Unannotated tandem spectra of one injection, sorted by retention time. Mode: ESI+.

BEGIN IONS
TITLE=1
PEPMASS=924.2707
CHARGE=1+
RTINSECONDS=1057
355.0710 100
341.0187 47
285.0098 43
359.0286 35
281.0520 31
299.0617 25
149.0454 19
225.0440 19
266.9992 16
223.0637 10
END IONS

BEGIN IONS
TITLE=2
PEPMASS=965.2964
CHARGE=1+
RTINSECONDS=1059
880.8500 100
947.7353 71
806.7235 69
804.8226 69
805.7516 43
890.7453 32
782.7701 31
883.6539 22
684.5012 20
948.7728 19
END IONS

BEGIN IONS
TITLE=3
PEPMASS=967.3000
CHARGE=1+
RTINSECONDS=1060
804.5876 100
881.6589 73
805.4832 68
908.4958 49
884.6191 47
828.3892 39
882.7261 33
909.5203 31
779.6323 24
931.5498 23
END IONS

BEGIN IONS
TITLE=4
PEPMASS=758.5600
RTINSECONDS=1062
184.0762 100
185.0591 23
186.0655 7
END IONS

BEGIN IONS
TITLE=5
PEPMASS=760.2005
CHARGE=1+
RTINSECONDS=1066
184.0738 100
355.0709 45
185.0774 34
186.0781 24
223.0641 21
281.0517 21
299.0625 18
285.0101 14
341.0187 11
225.0437 9
END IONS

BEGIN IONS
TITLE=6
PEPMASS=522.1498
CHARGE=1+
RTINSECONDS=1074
281.0517 100
299.0624 82
149.0452 54
415.0376 41
344.9772 21
326.9663 13
221.0849 13
147.0660 12
341.0186 11
359.0291 11
END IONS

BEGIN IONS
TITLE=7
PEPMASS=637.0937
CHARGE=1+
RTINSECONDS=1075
460.9524 100
149.0452 82
221.0849 35
147.0661 20
344.9774 15
415.0387 14
475.0037 14
281.0514 14
299.0622 13
184.0738 11
END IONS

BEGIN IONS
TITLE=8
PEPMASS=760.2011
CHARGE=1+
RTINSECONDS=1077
355.0707 100
223.0640 44
281.0516 43
184.0737 37
299.0623 34
285.0101 27
225.0434 17
341.0184 14
185.0773 13
429.0895 11
END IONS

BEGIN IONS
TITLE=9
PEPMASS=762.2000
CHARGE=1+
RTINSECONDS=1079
355.0706 100
357.0684 84
223.0639 63
356.0714 52
281.0515 51
299.0620 45
285.0101 34
283.0488 27
225.0472 25
301.0592 22
END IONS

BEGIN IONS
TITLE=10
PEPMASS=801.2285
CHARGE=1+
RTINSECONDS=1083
184.0715 100
741.6202 93
742.6425 75
740.5552 28
782.7485 28
783.7318 25
737.6490 16
671.5132 12
785.1069 10
617.7794 9
END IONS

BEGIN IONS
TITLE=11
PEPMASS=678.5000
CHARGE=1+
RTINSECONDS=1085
537.4796 100
184.0737 22
311.2951 14
536.4763 12
535.4725 10
323.2585 8
678.5094 5
133.0857 5
109.1012 5
95.0856 4
END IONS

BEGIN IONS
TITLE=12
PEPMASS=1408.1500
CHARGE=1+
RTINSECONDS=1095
704.6234 100
703.7186 89
887.6941 81
886.7410 57
888.6692 19
705.5778 19
718.6506 5
717.6487 4
END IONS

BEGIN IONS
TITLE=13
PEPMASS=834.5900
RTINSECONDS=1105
184.0444 100
185.0293 20
186.0726 6
775.5477 4
END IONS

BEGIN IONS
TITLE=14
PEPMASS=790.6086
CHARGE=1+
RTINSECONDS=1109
184.0737 100
125.0001 3
END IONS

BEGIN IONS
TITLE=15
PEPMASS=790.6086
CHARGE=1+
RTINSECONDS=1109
732.5903 100
184.0341 13
END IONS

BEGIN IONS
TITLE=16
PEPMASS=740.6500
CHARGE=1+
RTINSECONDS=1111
184.0621 100
185.0527 21
722.7031 15
186.1455 8
710.9366 7
599.6252 5
END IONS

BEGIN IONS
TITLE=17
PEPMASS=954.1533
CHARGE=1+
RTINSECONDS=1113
728.9250 100
149.0452 75
654.9053 52
594.9384 52
534.9709 43
460.9526 37
742.9757 34
400.9862 30
221.0847 30
668.9568 28
END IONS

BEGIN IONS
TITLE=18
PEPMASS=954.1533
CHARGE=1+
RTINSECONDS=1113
905.1003 100
919.1254 51
831.0647 37
936.9615 36
921.0278 27
847.0778 20
817.0923 8
849.1133 6
935.8008 3
848.3156 3
END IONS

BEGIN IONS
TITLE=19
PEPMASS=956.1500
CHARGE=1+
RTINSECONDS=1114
730.9235 100
149.0453 92
744.9756 39
656.9036 38
596.9339 34
670.9555 32
536.9682 22
460.9553 19
147.0656 19
594.9377 19
END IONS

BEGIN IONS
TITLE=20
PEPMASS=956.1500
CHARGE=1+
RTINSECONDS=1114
907.1871 100
921.2723 58
939.0145 40
833.1750 34
923.1877 24
849.1670 23
906.3394 12
920.6243 9
819.1174 8
832.3330 7
END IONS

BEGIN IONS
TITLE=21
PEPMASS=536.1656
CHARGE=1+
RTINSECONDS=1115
281.0518 100
299.0626 81
415.0380 57
149.0453 52
344.9776 20
341.0191 16
221.0852 15
359.0296 13
147.0662 12
326.9669 12
END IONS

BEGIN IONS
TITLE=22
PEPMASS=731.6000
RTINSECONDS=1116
184.0736 100
185.0771 27
186.0777 11
237.0796 10
238.0804 5
END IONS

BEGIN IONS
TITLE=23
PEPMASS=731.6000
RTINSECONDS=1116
184.0521 100
682.2451 72
185.0733 29
713.6958 19
186.0691 12
681.4960 12
237.1672 5
END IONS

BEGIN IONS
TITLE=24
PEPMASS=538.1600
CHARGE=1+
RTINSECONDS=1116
417.0357 100
283.0488 98
281.0516 89
149.0452 88
301.0594 83
299.0621 75
282.0519 46
300.0629 36
346.9749 25
151.0418 24
END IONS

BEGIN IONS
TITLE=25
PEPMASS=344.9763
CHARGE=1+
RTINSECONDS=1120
195.1662 100
328.2840 54
327.2790 45
259.1843 36
299.2725 31
287.1431 31
330.0160 29
328.9913 18
183.0808 13
END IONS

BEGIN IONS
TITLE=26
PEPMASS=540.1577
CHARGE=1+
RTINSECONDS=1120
283.0488 100
301.0594 85
419.0337 81
149.0452 65
151.0418 44
285.0457 43
284.0492 34
303.0574 34
302.0605 30
281.0517 28
END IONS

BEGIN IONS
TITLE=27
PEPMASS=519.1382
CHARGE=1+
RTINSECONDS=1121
281.0514 100
299.0620 72
149.0451 57
344.9772 25
415.0362 23
221.0845 15
326.9666 13
147.0661 12
359.0286 12
341.0192 9
END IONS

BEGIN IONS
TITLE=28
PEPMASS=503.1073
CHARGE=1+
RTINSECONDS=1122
149.0451 100
281.0515 83
299.0623 68
415.0375 49
344.9771 41
221.0848 25
326.9665 25
147.0659 22
341.0186 20
359.0291 19
END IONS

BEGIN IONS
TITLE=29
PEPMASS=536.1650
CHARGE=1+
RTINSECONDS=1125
281.0516 100
299.0623 79
149.0452 55
415.0376 53
344.9773 19
221.0848 14
341.0186 14
359.0292 14
326.9665 12
147.0660 11
END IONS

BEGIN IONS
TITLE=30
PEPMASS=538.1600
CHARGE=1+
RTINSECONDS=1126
283.0487 100
417.0351 93
281.0514 89
149.0450 85
301.0592 82
299.0620 69
282.0517 38
300.0626 29
346.9741 29
151.0418 23
END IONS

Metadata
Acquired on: LTQ Velos ETD
Preparation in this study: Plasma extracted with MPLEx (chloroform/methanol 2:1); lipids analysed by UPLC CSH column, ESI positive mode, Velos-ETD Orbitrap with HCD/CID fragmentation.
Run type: pooled QC
Method: LC-MS/MS lipidomics, positive mode
Title: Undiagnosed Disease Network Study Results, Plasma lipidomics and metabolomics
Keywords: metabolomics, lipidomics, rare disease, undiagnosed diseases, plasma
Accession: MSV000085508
